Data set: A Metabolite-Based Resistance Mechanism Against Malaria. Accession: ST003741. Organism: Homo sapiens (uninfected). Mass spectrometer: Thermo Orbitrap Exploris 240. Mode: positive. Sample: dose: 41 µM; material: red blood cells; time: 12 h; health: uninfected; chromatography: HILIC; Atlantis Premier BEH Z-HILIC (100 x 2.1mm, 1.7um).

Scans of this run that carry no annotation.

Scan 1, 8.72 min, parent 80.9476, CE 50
46.263:67 60.583:63 80.948:100

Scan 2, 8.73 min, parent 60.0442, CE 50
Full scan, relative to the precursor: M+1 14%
42.034:3 43.018:32 60.044:100

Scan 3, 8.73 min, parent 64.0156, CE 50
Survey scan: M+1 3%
41.966:76 42.649:76 43.349:76 44.339:81 51.549:78 56.360:73 56.631:83 56.828:72 58.026:75 64.016:100

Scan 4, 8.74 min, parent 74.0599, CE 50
46.065:100 74.060:8

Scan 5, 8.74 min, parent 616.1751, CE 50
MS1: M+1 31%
80.059:19 139.098:18 404.003:18 497.139:43 498.152:62 557.164:66 616.170:100

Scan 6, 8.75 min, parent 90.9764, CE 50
41.640:92 48.724:94 87.086:100

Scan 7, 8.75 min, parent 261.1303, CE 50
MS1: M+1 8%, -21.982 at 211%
52.217:34 53.920:33 54.553:36 58.148:39 86.096:54 87.203:36 91.131:36 122.213:34 208.314:41 261.132:100

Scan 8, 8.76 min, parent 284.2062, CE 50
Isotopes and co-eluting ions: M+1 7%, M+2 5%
63.426:97 222.768:100

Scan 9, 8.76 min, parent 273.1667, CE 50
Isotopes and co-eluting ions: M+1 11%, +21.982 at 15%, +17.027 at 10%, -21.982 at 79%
78.082:58 180.081:96 186.235:63 273.169:100

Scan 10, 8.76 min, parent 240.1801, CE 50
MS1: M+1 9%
55.402:89 56.412:93 78.758:90 90.556:100 182.222:86

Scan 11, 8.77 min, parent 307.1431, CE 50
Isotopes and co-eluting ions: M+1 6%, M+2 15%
57.083:74 57.989:64 90.977:64 96.080:57 261.138:100 288.807:74

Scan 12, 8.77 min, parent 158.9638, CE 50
72.081:100 90.977:53 131.118:47

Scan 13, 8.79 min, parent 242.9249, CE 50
63.354:83 67.514:93 70.433:77 111.233:96 128.200:100 158.775:94

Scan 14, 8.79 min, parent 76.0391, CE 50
41.512:87 65.905:94 70.028:92 76.039:100

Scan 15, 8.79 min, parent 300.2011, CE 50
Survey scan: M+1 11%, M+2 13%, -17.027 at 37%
70.896:94 76.977:85 116.107:100 254.009:97

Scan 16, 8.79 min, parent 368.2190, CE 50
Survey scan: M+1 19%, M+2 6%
62.152:100 70.568:91 72.674:89 94.479:97 123.690:86

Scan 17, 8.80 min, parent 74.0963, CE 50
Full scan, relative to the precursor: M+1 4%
46.065:11 74.096:100

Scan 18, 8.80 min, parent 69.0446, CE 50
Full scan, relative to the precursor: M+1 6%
45.018:12 47.820:11 51.328:11 54.253:10 56.411:12 60.959:11 69.045:100

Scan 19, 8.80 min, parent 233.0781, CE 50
218.937:100

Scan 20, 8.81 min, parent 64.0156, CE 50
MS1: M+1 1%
45.068:87 47.305:100 49.470:100 55.518:93

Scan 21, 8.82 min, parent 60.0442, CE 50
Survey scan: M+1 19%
42.034:3 43.018:40 60.044:100

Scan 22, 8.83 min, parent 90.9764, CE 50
160.004:98 200.857:99 264.940:93 317.035:90 380.561:100 431.990:88 444.013:87 950.025:93

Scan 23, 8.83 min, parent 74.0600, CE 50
46.065:100 74.060:7

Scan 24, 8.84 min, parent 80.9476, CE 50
51.157:100 54.034:97 54.061:91 55.801:88 71.810:93

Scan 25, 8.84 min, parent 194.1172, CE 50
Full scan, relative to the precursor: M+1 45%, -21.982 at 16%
58.065:30 62.063:5 107.049:33 135.044:100 194.117:61

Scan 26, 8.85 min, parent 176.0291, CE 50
45.526:46 64.766:45 70.622:41 117.055:93 134.019:100

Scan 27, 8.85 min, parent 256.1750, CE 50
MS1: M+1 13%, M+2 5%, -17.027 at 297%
105.606:100

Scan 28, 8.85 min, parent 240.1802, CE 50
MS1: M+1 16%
73.781:81 78.078:91 107.671:100

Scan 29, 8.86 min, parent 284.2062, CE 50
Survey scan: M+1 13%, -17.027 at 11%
59.075:85 94.621:100 114.929:99 199.926:92

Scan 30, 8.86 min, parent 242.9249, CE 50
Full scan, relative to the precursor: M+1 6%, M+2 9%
58.775:84 61.915:100 158.806:82

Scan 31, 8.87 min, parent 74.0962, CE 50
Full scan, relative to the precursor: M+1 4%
46.065:10 74.096:100

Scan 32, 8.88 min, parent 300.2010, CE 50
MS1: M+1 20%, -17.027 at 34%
89.059:100 106.698:85 210.543:83

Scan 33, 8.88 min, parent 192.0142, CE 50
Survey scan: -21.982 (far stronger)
74.656:99 80.044:95 171.821:100

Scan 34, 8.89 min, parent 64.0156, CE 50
41.339:95 44.346:89 46.011:89 46.973:100 47.934:92 50.273:90 51.403:89 53.455:86 55.064:96 56.205:89

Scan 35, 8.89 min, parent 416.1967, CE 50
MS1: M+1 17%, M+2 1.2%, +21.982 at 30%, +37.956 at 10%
89.929:24 136.048:100 154.058:73 339.860:19

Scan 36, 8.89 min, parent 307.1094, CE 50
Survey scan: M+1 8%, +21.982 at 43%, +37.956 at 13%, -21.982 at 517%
75.376:8 86.150:9 109.717:9 134.019:55 176.041:100 185.237:9 186.294:9 213.463:8

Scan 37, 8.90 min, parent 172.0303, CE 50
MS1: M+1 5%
40.961:100 60.238:19 113.647:18 166.252:19

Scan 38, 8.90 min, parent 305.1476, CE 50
58.065:62 91.054:100 92.058:41 213.241:27

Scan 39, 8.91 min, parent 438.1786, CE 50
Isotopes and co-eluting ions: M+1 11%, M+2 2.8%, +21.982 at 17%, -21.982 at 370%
134.019:42 176.040:100 267.312:11 381.262:11 406.845:12

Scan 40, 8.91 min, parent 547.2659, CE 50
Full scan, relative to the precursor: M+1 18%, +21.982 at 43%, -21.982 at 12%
117.962:86 136.048:96 154.058:100 223.708:80

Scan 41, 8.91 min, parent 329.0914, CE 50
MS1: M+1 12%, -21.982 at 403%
51.888:13 53.535:16 58.495:17 84.558:16 134.019:53 176.041:100 222.400:17

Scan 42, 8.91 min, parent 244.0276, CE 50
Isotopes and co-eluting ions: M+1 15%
53.697:77 74.082:65 76.539:74 131.522:69 139.585:66 176.041:100 238.530:75

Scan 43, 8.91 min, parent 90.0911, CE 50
44.049:100 72.081:10 90.091:9

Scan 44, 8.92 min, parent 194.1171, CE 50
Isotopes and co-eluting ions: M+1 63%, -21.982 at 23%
52.055:7 58.065:30 107.049:18 135.044:100 194.118:48

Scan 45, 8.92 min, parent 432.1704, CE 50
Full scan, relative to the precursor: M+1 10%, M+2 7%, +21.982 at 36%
51.000:76 89.060:100 89.416:75 94.618:71 168.643:75 213.339:75 391.885:85

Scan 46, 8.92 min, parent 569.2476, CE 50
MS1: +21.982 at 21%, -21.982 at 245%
99.598:74 176.041:100 178.703:65 228.425:79 307.723:84 310.625:76

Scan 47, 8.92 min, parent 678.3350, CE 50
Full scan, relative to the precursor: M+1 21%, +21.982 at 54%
85.001:45 136.048:99 154.058:100 203.085:49 365.361:51

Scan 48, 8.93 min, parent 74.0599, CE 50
46.065:100 74.060:5

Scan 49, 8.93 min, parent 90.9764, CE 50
41.071:98 42.594:93 45.053:89 57.119:100 84.330:100

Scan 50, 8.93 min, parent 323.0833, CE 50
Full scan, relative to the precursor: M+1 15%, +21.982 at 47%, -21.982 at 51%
76.108:66 185.180:63 192.015:100 276.704:87

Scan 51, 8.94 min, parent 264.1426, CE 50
85.028:39 90.055:64 132.077:77 133.080:100 189.809:28

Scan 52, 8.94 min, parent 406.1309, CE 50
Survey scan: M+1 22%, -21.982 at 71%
51.381:25 55.623:25 61.277:26 68.464:33 72.692:25 79.030:24 81.414:24 153.553:26 288.405:27 406.134:100

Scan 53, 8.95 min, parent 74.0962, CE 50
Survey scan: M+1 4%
46.065:11 74.096:100

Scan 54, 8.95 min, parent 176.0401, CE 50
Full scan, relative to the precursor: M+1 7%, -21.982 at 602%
62.982:18 86.993:31 134.018:100 165.055:16 176.040:65

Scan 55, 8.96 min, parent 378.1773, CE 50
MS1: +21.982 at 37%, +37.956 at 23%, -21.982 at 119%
57.240:54 61.941:80 64.458:63 76.365:75 90.683:57 135.732:65 156.692:57 206.699:61 247.108:100 308.713:59

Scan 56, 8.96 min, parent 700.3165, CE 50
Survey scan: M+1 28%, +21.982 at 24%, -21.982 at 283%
92.118:42 176.042:100 339.794:47 497.209:41

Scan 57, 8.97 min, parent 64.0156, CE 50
57.971:100

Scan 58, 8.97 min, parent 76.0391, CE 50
59.073:96 76.039:100

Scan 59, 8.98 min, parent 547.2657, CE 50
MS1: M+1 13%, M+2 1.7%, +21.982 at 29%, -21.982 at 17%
69.983:37 136.048:60 154.059:100 163.931:36 313.085:37 372.695:39 459.704:38

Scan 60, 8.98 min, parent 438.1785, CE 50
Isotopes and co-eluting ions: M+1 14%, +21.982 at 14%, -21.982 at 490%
134.019:38 176.041:100 268.991:10

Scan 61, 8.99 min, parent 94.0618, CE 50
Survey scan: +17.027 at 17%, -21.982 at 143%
47.053:100 56.652:11 61.978:10 67.280:9 73.479:10 94.065:28

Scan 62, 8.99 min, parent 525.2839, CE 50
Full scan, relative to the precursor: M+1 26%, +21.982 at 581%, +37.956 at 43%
76.655:52 82.704:58 84.695:49 132.077:100 142.996:46 440.907:47

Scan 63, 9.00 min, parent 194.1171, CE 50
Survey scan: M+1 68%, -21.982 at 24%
58.065:28 72.022:8 107.050:13 135.044:100 194.117:52

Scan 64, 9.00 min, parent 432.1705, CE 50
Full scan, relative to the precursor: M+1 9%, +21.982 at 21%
53.816:98 54.545:96 55.210:97 69.811:88 100.984:97 144.548:96 175.364:92 195.870:100 196.321:91

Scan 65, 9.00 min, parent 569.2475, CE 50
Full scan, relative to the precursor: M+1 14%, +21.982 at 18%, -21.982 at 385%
86.877:50 141.984:47 176.041:100 252.039:48

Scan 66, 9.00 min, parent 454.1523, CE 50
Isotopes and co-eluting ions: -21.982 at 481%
67.298:65 71.398:62 192.015:100 215.086:61 230.597:74

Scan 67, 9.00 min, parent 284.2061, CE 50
50.456:94 71.899:100 107.714:86 114.438:100 144.294:93 272.046:91 274.072:97

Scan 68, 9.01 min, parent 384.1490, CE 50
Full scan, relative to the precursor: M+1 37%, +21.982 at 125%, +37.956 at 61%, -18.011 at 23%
114.684:98 135.939:94 137.209:100

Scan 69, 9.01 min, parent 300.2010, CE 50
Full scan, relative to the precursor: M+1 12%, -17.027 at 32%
55.474:89 55.536:95 69.718:81 89.060:100 263.173:91

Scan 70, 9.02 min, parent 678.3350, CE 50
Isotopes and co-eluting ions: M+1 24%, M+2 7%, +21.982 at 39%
94.976:22 125.150:21 126.048:18 130.142:17 136.048:83 144.903:18 154.059:100 446.101:23 506.812:20

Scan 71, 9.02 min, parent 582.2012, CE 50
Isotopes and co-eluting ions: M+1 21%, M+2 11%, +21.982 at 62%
62.137:77 120.501:86 234.628:76 258.066:100

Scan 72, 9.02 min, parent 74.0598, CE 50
46.065:100 74.060:9

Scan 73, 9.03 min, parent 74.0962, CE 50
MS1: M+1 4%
46.065:11 74.096:100

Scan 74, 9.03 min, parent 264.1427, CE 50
88.033:13 90.055:57 91.058:19 132.077:100 133.080:75 143.027:14

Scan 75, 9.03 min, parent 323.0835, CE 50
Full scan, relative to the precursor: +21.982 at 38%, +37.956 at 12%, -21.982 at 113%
63.372:54 126.935:58 136.703:63 186.673:59 192.015:100

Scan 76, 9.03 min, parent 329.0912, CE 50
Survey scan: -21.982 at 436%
62.705:20 86.993:17 99.844:17 134.019:47 176.041:100

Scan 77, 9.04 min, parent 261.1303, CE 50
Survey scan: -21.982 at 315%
52.190:48 63.120:54 70.410:50 71.464:49 81.930:48 120.654:49 150.023:50 159.557:71 182.763:53 261.132:100

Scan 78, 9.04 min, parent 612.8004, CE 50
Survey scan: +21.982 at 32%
69.862:97 99.144:98 255.687:100 307.551:98 593.265:100

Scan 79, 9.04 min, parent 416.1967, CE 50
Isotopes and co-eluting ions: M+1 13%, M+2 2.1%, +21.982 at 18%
77.093:11 136.048:100 154.058:82 304.342:12

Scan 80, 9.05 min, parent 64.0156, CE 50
40.477:95 51.368:92 57.564:100

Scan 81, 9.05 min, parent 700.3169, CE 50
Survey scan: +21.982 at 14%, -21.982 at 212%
87.600:72 93.877:64 128.386:69 175.050:61 176.040:100

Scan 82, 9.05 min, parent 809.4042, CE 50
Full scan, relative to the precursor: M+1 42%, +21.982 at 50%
134.833:100 248.801:100

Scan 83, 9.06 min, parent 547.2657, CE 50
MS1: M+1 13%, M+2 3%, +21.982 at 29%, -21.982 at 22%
154.059:100 234.238:99 255.892:100 264.794:95

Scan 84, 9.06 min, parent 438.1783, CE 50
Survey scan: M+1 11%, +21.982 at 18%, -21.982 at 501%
76.055:17 117.977:16 134.019:22 176.040:100

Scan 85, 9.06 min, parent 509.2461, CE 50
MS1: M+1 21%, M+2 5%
55.251:31 97.186:30 113.318:30 168.536:30 247.108:100 280.134:31 387.417:27

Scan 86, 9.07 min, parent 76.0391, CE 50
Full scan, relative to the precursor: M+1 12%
42.176:92 47.280:100

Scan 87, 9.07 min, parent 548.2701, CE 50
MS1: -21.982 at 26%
70.075:100 141.990:84 158.639:94

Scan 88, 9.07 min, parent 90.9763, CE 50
41.953:79 44.061:90 45.053:100 48.616:86 64.544:88

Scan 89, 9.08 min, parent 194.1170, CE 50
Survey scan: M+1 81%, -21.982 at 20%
58.065:32 107.049:29 135.044:100 194.117:56

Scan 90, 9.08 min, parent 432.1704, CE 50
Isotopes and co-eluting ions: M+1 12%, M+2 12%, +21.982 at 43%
70.757:89 136.897:78 141.577:78 148.760:72 197.461:74 272.534:100

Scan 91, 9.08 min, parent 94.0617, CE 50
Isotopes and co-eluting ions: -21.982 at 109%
45.248:5 47.053:100 53.701:6 57.171:5 59.388:6 94.065:9

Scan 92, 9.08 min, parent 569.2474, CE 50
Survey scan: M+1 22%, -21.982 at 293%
91.952:83 151.889:98 278.314:96 278.890:99 318.218:90 326.832:93 449.359:100

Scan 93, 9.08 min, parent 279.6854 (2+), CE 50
84.081:24 120.081:25 206.151:36 279.687:100 316.689:21 557.982:20

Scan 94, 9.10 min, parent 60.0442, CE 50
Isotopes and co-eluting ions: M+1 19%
42.034:3 43.018:34 60.044:100

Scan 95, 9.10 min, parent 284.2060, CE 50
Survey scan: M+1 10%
56.553:80 66.939:82 83.204:78 156.428:100

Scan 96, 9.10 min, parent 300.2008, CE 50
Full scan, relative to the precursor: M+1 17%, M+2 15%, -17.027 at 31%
65.236:95 136.627:100

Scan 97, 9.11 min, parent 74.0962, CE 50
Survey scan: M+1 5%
46.065:11 74.096:100

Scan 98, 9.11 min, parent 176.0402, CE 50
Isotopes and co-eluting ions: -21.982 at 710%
77.032:77 93.947:100 134.019:96

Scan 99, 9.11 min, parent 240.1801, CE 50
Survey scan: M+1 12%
51.958:71 53.007:76 71.084:100 89.060:67

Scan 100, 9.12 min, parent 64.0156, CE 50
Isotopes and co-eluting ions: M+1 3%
57.905:100
